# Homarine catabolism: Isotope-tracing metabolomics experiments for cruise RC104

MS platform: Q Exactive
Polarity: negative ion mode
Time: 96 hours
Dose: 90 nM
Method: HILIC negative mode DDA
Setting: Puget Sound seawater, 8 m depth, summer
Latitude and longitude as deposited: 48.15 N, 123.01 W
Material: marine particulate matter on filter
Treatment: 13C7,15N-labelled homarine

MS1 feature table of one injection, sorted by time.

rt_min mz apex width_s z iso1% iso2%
14.86 218.894 1.4e5 11 - - -
14.89 138.936 3.6e5 17 - - -
14.89 96.944 2.6e5 6 - - -
14.89 61.036 1.9e5 22 - - -
14.93 118.941 6.1e5 32 - - -
14.93 61.001 4.1e5 12 - - -
14.93 96.713 2.7e5 8 - - -
14.94 136.939 2.1e6 53 - - -
14.94 83.024 4.2e5 5 - - -
14.94 92.024 1.4e5 8 - - -
14.97 103.998 3.7e5 42 - - -
14.97 88.987 3.5e5 20 - - -
14.97 96.977 1.7e5 5 - - -
14.99 61.017 4.1e5 6 - - -
15.01 96.977 1.5e5 8 - - -
15.06 61.115 1.7e5 13 - - -
15.13 145.051 1.5e5 8 - - -
15.15 98.965 6.5e5 23 - - -
15.15 191.019 1.3e5 14 - - -
15.24 214.081 1.2e5 31 - - -
15.46 145.051 1.6e5 20 - - -
15.65 61.017 1.3e5 9 - - -
15.68 145.051 1.3e5 7 - - -
15.74 96.968 1.1e6 160 - - -
15.74 61.017 1.3e5 11 - - -
15.78 214.081 1.2e5 8 - - -
15.96 61.987 1.2e6 12 - - -
16.02 98.955 3.4e5 44 - - -
16.08 91.029 3.0e5 56 1 5 -
16.10 106.040 1.6e6 61 1 5 1
16.10 132.055 2.4e5 56 - - -
16.10 145.051 1.7e5 8 1 6 -
16.10 105.044 1.3e5 33 - - -
16.10 131.035 1.2e5 12 - - -
16.10 134.035 1.2e5 13 - - -
16.13 61.987 1.2e6 5 - - -
16.13 214.080 1.3e5 20 - - -
16.17 61.017 1.4e5 10 - - -
16.27 61.987 1.2e6 9 - - -
16.27 116.927 1.7e5 68 - - -
16.38 145.051 1.5e5 10 - - -
16.41 61.987 1.1e6 14 - - -
16.52 61.017 1.3e5 15 - - -
16.52 214.081 1.3e5 19 - - -
16.61 61.987 1.0e6 6 - - -
16.61 109.039 4.8e5 69 - - -
16.61 83.024 4.0e5 26 - - -
16.61 92.024 1.4e5 17 - - -
16.78 61.017 1.2e5 8 - - -
16.82 107.035 4.7e5 6 - - -
16.82 145.051 1.4e5 6 - - -
16.82 148.050 1.3e5 33 - - -
16.89 61.987 9.9e5 6 - - -
16.95 98.954 2.2e5 48 - - -
16.97 214.081 1.2e5 23 - - -
16.99 61.987 1.0e6 9 - - -
17.10 98.965 3.3e5 46 - - -
17.26 61.987 9.7e5 8 - - -
17.47 61.987 9.3e5 9 - - -
17.55 98.965 2.1e5 6 - - -
17.62 61.017 1.2e5 6 - - -
17.62 214.080 1.2e5 19 - - -
17.64 76.990 2.2e5 181 - - -
17.66 98.965 2.2e5 33 - - -
17.68 62.996 1.4e6 60 - - -
17.68 61.987 9.8e5 8 - - -
17.68 61.017 1.4e5 6 - - -
17.97 214.081 1.5e5 22 - - -
17.99 61.995 1.8e6 35 - - -
17.99 61.987 1.1e6 32 - - -
17.99 213.074 2.2e5 539 - - -
18.04 61.000 1.2e5 12 - - -
18.06 68.013 1.6e5 46 - - -
18.12 62.996 1.7e6 233 - - -
18.14 61.001 1.2e5 18 - - -
18.19 61.017 1.4e5 6 - - -
18.20 98.965 1.7e5 6 - - -
18.23 145.051 2.2e5 23 - - -
18.23 120.055 1.6e5 24 - - -
18.23 131.035 1.3e5 22 - - -
18.27 61.987 9.4e5 16 - - -
18.27 98.965 1.7e5 10 - - -
18.37 131.035 1.4e5 8 - - -
18.37 214.080 1.3e5 14 - - -
18.37 133.051 1.2e5 21 - - -
18.37 61.000 1.2e5 10 - - -
18.51 98.965 1.5e5 11 - - -
18.56 61.987 8.7e5 5 - - -
18.60 61.995 1.4e6 5 - - -
18.60 145.051 1.7e5 6 - - -
18.79 61.987 9.2e5 20 - - -
18.81 98.965 1.5e5 52 - - -
18.81 61.000 1.2e5 19 - - -
18.91 61.001 1.2e5 8 - - -
18.98 131.035 1.2e5 9 - - -
19.22 214.081 1.5e5 13 - - -
19.28 61.001 1.4e5 18 - - -
19.30 61.987 8.4e5 34 - - -
19.41 145.051 2.5e5 20 - - -
19.41 131.035 1.3e5 9 - - -
19.49 214.081 1.2e5 5 1 13 -
19.51 131.035 1.6e5 6 - - -
19.51 173.103 1.4e5 55 1 12 -
19.58 61.001 1.2e5 21 - - -
19.75 61.987 7.7e5 9 - - -
19.85 61.987 7.5e5 10 - - -
19.87 61.000 1.2e5 9 - - -
19.89 131.035 1.4e5 15 - - -
20.06 145.051 3.4e5 28 - - -
20.06 131.035 1.9e5 6 - - -
20.16 107.024 1.9e5 15 - - -
20.16 131.035 1.7e5 5 - - -
20.16 108.019 1.4e5 13 - - -
20.16 97.039 1.4e5 29 - - -
20.16 66.008 1.2e5 5 - - -
20.18 214.081 1.3e5 31 - - -
20.34 61.987 7.6e5 24 - - -
20.34 61.000 1.3e5 7 - - -
20.44 214.081 1.3e5 35 - - -
20.51 61.000 1.3e5 11 - - -
20.62 61.987 7.3e5 9 - - -
20.64 98.965 1.3e5 6 - - -
20.70 61.017 1.9e5 9 - - -
20.83 131.035 1.7e5 27 - - -
21.11 61.000 1.3e5 25 - - -
21.14 61.995 1.8e6 175 - - -
21.15 94.992 3.1e5 169 - - -
21.18 214.081 1.5e5 39 - - -
21.20 61.001 1.4e5 8 - - -
21.26 131.035 1.3e5 10 - - -
21.64 61.001 1.2e5 9 - - -
21.73 61.000 1.3e5 18 - - -
21.80 61.017 1.3e5 10 - - -
21.82 131.035 1.5e5 14 - - -
21.93 214.080 1.2e5 8 - - -
21.97 61.987 6.7e5 21 - - -
22.20 61.987 6.5e5 17 - - -
22.23 61.017 1.5e5 8 - - -
22.27 131.035 1.5e5 15 - - -
22.32 214.080 1.2e5 21 - - -
22.36 61.001 1.2e5 12 - - -
22.44 86.023 1.9e5 53 - - -
22.44 61.000 1.7e5 14 - - -
22.44 131.035 1.7e5 10 - - -
22.44 61.017 1.3e5 8 - - -
22.49 61.987 7.4e5 11 - - -
22.49 214.081 1.6e5 21 - - -
22.56 61.017 1.2e5 5 - - -
22.60 61.987 7.6e5 15 - - -
22.60 61.001 1.5e5 13 - - -
22.60 61.115 1.4e5 9 - - -
22.73 131.035 2.3e5 29 - - -
22.81 107.024 2.8e5 36 - - -
22.81 61.017 1.3e5 5 - - -
22.89 94.992 5.3e5 131 - - -
22.89 61.017 1.3e5 9 - - -
22.91 61.987 6.5e5 10 - - -
23.00 61.017 1.8e5 5 - - -
23.00 61.115 1.2e5 11 - - -
23.02 131.035 1.8e5 5 1 12 -
23.02 214.080 1.3e5 20 1 14 -
23.02 190.974 1.2e5 285 - - -
23.04 61.987 6.7e5 9 - - -
23.06 61.001 1.4e5 18 - - -
23.10 131.035 3.0e5 6 - - -
23.13 107.024 6.1e5 21 - - -
23.13 145.051 5.0e5 27 - - -
23.13 150.066 2.3e5 58 - - -
23.13 120.019 1.3e5 18 - - -
23.13 61.115 1.2e5 9 - - -
23.15 132.983 5.6e5 331 - - -
23.15 75.993 2.8e5 177 - - -
23.17 133.984 1.6e5 65 - - -
23.21 76.990 3.4e5 351 - - -
23.21 98.965 1.4e5 171 - - -
23.25 134.981 1.6e5 233 - - -
23.25 214.080 1.2e5 24 - - -
23.27 131.035 2.2e5 12 - - -
23.29 74.992 2.1e6 492 - - -
23.29 206.952 1.4e5 246 - - -
23.35 61.017 1.6e5 11 - - -
23.39 107.024 6.6e5 8 - - -
23.39 148.961 4.4e5 337 - - -
23.43 131.035 3.1e5 12 - - -
23.43 61.001 1.9e5 7 - - -
23.43 61.017 1.7e5 8 - - -
23.46 90.970 3.1e6 528 - - -
23.49 94.992 5.7e5 8 - - -
23.49 97.039 5.2e5 18 - - -
23.49 61.000 2.0e5 9 - - -
23.50 68.013 2.1e6 18 - - -
23.50 98.023 1.0e6 18 - - -
23.50 75.007 4.3e5 19 - - -
23.50 214.081 1.2e5 16 1 15 -
23.52 107.024 9.7e5 10 - - -
23.54 61.995 2.6e6 5 - - -
23.57 100.003 1.6e5 21 - - -
23.60 61.017 1.6e5 10 - - -
23.62 131.035 3.1e5 9 - - -
23.66 94.992 5.2e5 6 - - -
